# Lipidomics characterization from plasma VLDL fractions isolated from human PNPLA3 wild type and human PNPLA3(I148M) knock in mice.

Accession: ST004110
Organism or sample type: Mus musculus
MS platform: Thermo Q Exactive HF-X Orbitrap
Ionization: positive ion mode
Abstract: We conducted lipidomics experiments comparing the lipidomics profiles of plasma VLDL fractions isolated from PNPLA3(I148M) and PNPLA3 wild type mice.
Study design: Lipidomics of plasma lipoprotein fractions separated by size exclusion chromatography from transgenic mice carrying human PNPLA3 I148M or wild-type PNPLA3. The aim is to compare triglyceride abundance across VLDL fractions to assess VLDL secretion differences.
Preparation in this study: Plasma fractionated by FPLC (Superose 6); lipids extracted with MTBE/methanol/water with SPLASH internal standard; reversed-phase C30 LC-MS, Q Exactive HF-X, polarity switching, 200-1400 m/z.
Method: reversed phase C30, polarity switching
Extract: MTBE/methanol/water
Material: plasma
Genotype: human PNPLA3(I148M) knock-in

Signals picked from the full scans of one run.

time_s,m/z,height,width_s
956,243.019,1.2e5,21
956,271.176,1.2e5,36
956,748.522,1.2e5,10
956,215.176,1.1e5,12
957,313.996,1.3e5,52
957,268.102,1.3e5,97
957,987.895,1.1e5,14
957,534.544,1.1e5,18
957,261.196,1.0e5,14
957,475.463,9.6e4,7
958,245.136,1.2e5,5
958,337.161,1.1e5,16
959,339.052,1.1e5,39
960,437.193,1.2e5,24
960,302.305,1.0e5,20
961,488.504,1.3e5,19
961,578.660,1.8e5,7
961,405.126,1.6e5,73
961,246.120,1.2e5,24
961,201.123,9.7e4,11
962,668.618,1.2e5,75
963,278.160,1.1e5,20
963,286.238,1.1e5,24
963,238.191,9.5e4,5
963,249.146,9.4e4,7
964,340.332,1.2e5,38
964,207.149,1.2e5,56
965,601.472,1.4e5,98
965,275.147,1.1e5,30
965,353.193,1.0e5,6
965,329.157,9.8e4,7
966,216.146,1.3e5,16
968,369.350,1.1e5,5
968,689.596,9.8e4,7
968,754.618,9.8e4,13
969,305.029,1.1e5,5
969,240.181,1.3e5,13
969,220.935,1.3e5,22
969,859.253,1.1e5,4
969,283.070,1.0e5,8
